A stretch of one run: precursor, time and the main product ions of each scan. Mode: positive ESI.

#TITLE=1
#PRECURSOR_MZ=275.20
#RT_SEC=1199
n  Peak m/z  Abundance
1  257.0916  100
2  229.0321  22
3  247.2166  19
4  233.1868  11
5  218.8861  9
6  258.1618  9
7  245.1105  7
8  231.0386  7
9  215.1243  5
10  201.0634  5
11  216.9952  5

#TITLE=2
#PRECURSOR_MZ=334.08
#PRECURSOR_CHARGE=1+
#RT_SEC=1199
n  Peak m/z  Abundance
1  334.0845  100
2  316.1100  13
3  315.1512  7
4  288.0789  3
5  289.2051  2
6  317.2085  2
7  272.0836  2
8  298.3493  2
9  234.0936  2
10  287.1419  1
11  290.1642  1
12  306.1703  1
13  271.1109  1
14  297.3329  1
15  302.0650  1
16  274.3086  1
17  166.0254  1
18  305.2153  1
19  272.9369  1
20  276.2129  1
21  275.1555  1
22  304.1631  1
23  229.1549  1
24  269.1103  1
25  292.0276  1
26  220.9338  1
27  217.1995  1
28  173.1208  1

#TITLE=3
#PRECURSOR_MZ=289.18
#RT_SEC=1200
n  Peak m/z  Abundance
1  271.0564  100
2  243.0713  22
3  253.1189  19
4  261.1900  15
5  231.1092  13
6  245.1349  12
7  229.1466  9
8  215.0623  8
9  270.2743  8
10  243.9190  6
11  247.1252  5
12  233.2202  5
13  145.1039  5
14  200.1765  5
15  246.1633  4
16  149.1423  4
17  225.2102  4
18  217.0197  4
19  187.0394  4

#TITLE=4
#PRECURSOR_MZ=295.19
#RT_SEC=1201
n  Peak m/z  Abundance
1  277.0558  100
2  220.9906  38
3  239.1263  21
4  249.1435  20
5  259.2796  15
6  267.1226  14
7  235.1609  9
8  253.1947  9
9  251.1552  7
10  236.1516  7
11  277.9522  6
12  225.0903  6
13  241.2248  5
14  237.1194  4

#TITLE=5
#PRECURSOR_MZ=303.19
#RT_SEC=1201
n  Peak m/z  Abundance
1  285.0704  100
2  257.1360  19
3  275.0696  10
4  229.2131  8
5  267.0882  7
6  243.1500  7
7  286.1721  6
8  215.2351  6
9  247.2115  5
10  273.1600  5
11  261.1313  4
12  259.1742  4

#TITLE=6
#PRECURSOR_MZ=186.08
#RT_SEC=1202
n  Peak m/z  Abundance
1  168.0042  100
2  144.0750  24
3  126.0281  16
4  137.9651  6
5  130.0483  6
6  169.0010  6
7  142.0184  5
8  158.0587  5

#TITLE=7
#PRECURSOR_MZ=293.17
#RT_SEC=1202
n  Peak m/z  Abundance
1  275.0851  100
2  218.9950  17
3  220.1986  14
4  247.1351  12
5  257.2387  9
6  251.1497  7
7  233.0172  7
8  265.0259  7
9  205.0839  5
10  231.0352  5
11  276.0841  5
12  221.1697  4

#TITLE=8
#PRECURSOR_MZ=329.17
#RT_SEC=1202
n  Peak m/z  Abundance
1  311.0934  100
2  293.0497  18
3  283.0092  12
4  284.2780  11
5  269.0993  8
6  312.0500  7
7  265.0273  7
8  216.9451  4
9  299.0955  4

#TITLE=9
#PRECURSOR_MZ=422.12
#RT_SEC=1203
n  Peak m/z  Abundance
1  404.2239  100
2  403.2169  73
3  377.1578  46
4  405.1823  19
5  375.2277  14
6  376.0831  14
7  386.1271  13
8  385.2331  12
9  378.3956  12
10  362.1910  10
11  361.1287  10
12  295.1782  9
13  233.0167  7
14  147.0553  7
15  315.0372  7
16  281.1402  6
17  348.3157  6
18  358.8567  6
19  199.0333  5
20  251.1075  5
21  392.3719  5
22  360.3272  5
23  280.2406  5
24  211.0767  4
25  317.3456  4
26  283.0706  4
27  394.2382  4
28  387.1657  4

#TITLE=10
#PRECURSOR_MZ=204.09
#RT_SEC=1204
n  Peak m/z  Abundance
1  186.0051  100
2  125.9673  74
3  167.9146  42
4  137.9737  15
5  176.0288  10
6  144.0672  8
7  163.0909  5
8  187.0950  5
9  158.0088  4
10  162.0747  4

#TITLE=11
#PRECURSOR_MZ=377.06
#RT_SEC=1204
n  Peak m/z  Abundance
1  359.0467  100
2  249.1436  41
3  358.1302  20
4  220.8913  17
5  331.1598  11
6  231.0002  10
7  341.2243  6
8  313.0954  4
9  205.1184  4

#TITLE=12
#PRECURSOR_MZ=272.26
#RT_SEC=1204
n  Peak m/z  Abundance
1  254.0614  100
2  103.9680  98
3  230.1022  33
4  255.0072  29
5  244.1514  22
6  226.0002  20
7  240.1042  19
8  212.1447  18
9  227.0255  16
10  245.0749  13
11  184.2021  13
12  213.1346  12
13  236.0068  12
14  229.1587  11
15  198.2061  11
16  227.9807  9
17  208.1413  8
18  214.2344  8
19  257.0552  7
20  200.9664  7
21  109.0592  6
22  211.0567  6
23  242.2529  5
24  186.1792  5
25  175.1229  5
26  148.9750  5
27  222.0193  5
28  258.3221  4

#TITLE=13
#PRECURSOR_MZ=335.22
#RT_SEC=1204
n  Peak m/z  Abundance
1  317.1151  100
2  299.1787  22
3  289.1595  12
4  275.0894  9
5  270.9986  9
6  318.0187  6
7  305.2133  5
8  307.0148  5

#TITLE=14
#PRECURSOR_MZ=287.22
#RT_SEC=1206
n  Peak m/z  Abundance
1  269.0398  100
2  241.0923  18
3  259.1312  14
4  251.0082  7
5  227.1031  7
6  217.1303  6
7  270.1187  6
8  257.1509  6
9  229.1861  5
10  213.1448  4

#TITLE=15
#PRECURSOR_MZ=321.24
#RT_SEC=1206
n  Peak m/z  Abundance
1  303.1331  100
2  285.1284  15
3  274.9900  12
4  293.1158  9
5  257.1371  8
6  261.0821  6
7  245.1591  5
8  291.1384  4

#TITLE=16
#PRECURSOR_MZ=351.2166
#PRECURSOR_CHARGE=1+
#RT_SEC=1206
n  Peak m/z  Abundance
1  333.0518  100
2  315.1598  17
3  334.2127  11
4  305.1962  11
5  307.0437  9
6  306.1795  7
7  332.1258  7
8  309.0806  4

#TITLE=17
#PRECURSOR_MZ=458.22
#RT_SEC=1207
n  Peak m/z  Abundance
1  422.2133  100
2  440.1618  80
3  439.1764  29
4  414.2290  28
5  413.1627  22
6  219.1253  15
7  396.4008  12
8  440.9622  8
9  394.1935  7
10  421.0999  7
11  234.0050  6
12  423.0264  5
13  412.1032  5
14  411.2984  4

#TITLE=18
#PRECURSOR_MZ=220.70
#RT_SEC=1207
n  Peak m/z  Abundance
1  202.0800  100
2  203.0106  83
3  179.0123  44
4  178.0504  35
5  161.0292  34
6  177.1287  34
7  193.0747  29
8  204.0051  24
9  175.0228  23
10  192.0805  21
11  176.0539  16
12  174.1145  16
13  164.0630  13
14  164.8867  12
15  160.1763  10
16  191.0296  9
17  190.2341  9
18  135.9827  9
19  151.1347  7
20  163.0868  7
21  162.1709  7
22  133.9195  6
23  200.0972  6
24  206.1465  6
25  150.1469  6
26  137.1683  5
27  189.0656  5
28  131.1037  5

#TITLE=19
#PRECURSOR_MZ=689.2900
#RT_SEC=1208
n  Peak m/z  Abundance
1  671.0423  100
2  671.6227  69
3  653.2420  45
4  658.9692  33
5  567.1099  31
6  670.4309  27
7  539.2214  23
8  624.2275  22
9  543.3203  22
10  628.0445  19
11  657.3641  17
12  654.3142  16
13  644.7489  15
14  645.3508  15
15  291.1630  15
16  411.2346  15
17  658.2548  13
18  302.8143  13
19  635.5666  13
20  629.1996  13
21  631.2652  12
22  607.0148  11
23  344.9479  11
24  315.2442  11
25  532.1788  11
26  625.3643  10
27  648.1609  10
28  408.4454  9

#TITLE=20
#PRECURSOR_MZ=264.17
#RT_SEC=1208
n  Peak m/z  Abundance
1  246.0041  100
2  217.0093  18
3  218.0710  15
4  247.0721  11
5  222.1091  9
6  220.2705  9
7  236.2238  8
8  219.2060  6
9  208.0893  6
10  233.8520  6
11  254.7473  5
12  201.0923  5
13  178.1270  5
14  232.1632  4
15  203.9392  4

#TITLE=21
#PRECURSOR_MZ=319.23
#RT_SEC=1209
n  Peak m/z  Abundance
1  301.1682  100
2  283.0956  23
3  273.0624  15
4  259.0879  10
5  275.1058  9
6  245.1052  5
7  255.1096  4
8  277.1807  4
9  261.1927  4
10  289.2615  4
11  302.2371  4

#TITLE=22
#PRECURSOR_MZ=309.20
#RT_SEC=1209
n  Peak m/z  Abundance
1  291.0996  100
2  273.0219  15
3  292.0907  10
4  263.2033  8
5  249.0768  8
6  281.3523  5
7  245.1376  5
8  247.1403  5
9  250.1757  4
10  255.2393  4
11  265.1567  4

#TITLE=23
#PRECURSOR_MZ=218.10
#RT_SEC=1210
n  Peak m/z  Abundance
1  200.0107  100
2  185.9762  57
3  167.9233  52
4  125.9378  43
5  201.0294  26
6  177.0455  20
7  176.0283  13
8  158.1955  12
9  171.9238  12
10  160.1026  11
11  190.1195  11
12  158.9616  7
13  137.8645  6
14  189.1509  6
15  203.1122  5
16  197.9085  5
17  146.8803  5
18  162.9411  5
19  182.1082  4

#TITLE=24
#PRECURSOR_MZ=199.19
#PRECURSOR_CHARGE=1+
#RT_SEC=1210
n  Peak m/z  Abundance
1  181.0248  100
2  170.9715  30
3  153.0286  22
4  138.9346  21
5  182.0790  21
6  156.9983  21
7  184.0774  18
8  82.9289  17
9  96.9194  14
10  121.1036  12
11  107.8931  10
12  98.0639  9
13  154.1664  9
14  167.0632  8
15  107.0130  8
16  95.0816  8
17  124.9349  8
18  84.0027  8
19  101.0645  7
20  143.0326  7
21  110.0535  7
22  81.9825  6
23  108.9326  6
24  129.0602  5
25  72.0450  5
26  93.0014  5
27  114.0020  5
28  139.8968  5

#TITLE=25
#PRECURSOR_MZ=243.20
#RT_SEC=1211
n  Peak m/z  Abundance
1  225.0993  100
2  197.0997  13
3  215.0668  10
4  226.1205  8
5  207.2485  7
6  169.0586  6
7  201.0226  5
8  216.1855  4

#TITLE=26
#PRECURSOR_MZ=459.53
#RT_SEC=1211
n  Peak m/z  Abundance
1  441.1035  100
2  423.2232  40
3  442.2555  18
4  413.2098  12
5  415.1972  11
6  414.0338  8
7  331.2578  6
8  395.2047  6
9  424.2127  5
10  429.0150  5
11  219.1947  5
12  399.1994  5

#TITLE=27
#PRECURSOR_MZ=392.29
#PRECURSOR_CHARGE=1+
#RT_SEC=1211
n  Peak m/z  Abundance
1  374.1758  100
2  375.0072  44
3  149.1325  27
4  347.1405  25
5  149.9607  12
6  279.9655  9
7  329.3676  8
8  316.8151  8
9  346.2452  7
10  261.0106  6
11  310.3166  6
12  320.0269  6
13  321.1365  6
14  244.2927  5
15  356.0935  5
16  375.7889  5
17  362.1335  5
18  265.2390  5
19  360.2189  5
20  279.1565  4
21  318.1436  4

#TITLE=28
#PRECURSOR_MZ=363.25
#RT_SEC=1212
n  Peak m/z  Abundance
1  345.0121  100
2  327.0279  31
3  318.1595  18
4  317.1423  16
5  346.2548  15
6  319.2520  12
7  331.2127  8
8  207.0784  7
9  302.9516  6
10  344.0799  6
11  335.2020  5
12  308.9760  5
13  279.2141  5
14  253.0439  5
15  273.3306  5
16  233.0879  5
17  333.2001  5
18  320.3719  4
19  245.1910  4

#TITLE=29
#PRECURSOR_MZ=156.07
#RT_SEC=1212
n  Peak m/z  Abundance
1  137.9823  100
2  113.9648  67
3  109.9764  38
4  128.0485  16
5  95.9262  11
6  114.9971  7
7  139.0113  7
8  73.0058  6

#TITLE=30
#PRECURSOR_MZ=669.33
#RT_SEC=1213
n  Peak m/z  Abundance
1  651.1117  100
2  597.0823  28
3  639.0469  25
4  541.3422  24
5  591.1662  22
6  483.4225  21
7  659.7257  18
8  625.4678  16
9  520.3672  16
10  385.3887  13
11  588.5058  13
12  523.0845  10
13  314.6884  10
14  583.2247  10
15  615.3828  10
16  594.2835  9
17  632.9240  9
18  549.6459  9
19  478.3296  9
20  307.3047  8
21  486.3278  8
22  606.2824  8
23  570.8347  8
24  603.3613  7
25  555.6140  7
26  421.8169  7
27  342.0660  7
28  442.0298  7

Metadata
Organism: Ircinia campana
Instrument: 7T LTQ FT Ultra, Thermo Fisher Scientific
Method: reverse phase LC, positive ESI, FT-ICR
Treatment: inhalant reef water
Setting: near-shore hard bottom reef
Material: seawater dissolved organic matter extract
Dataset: MetaboLights MTBLS281 - GNPS Sponge exhalent seawater contains a unique chemical profile of dissolved organic matter
Keywords: Coral reef sea water
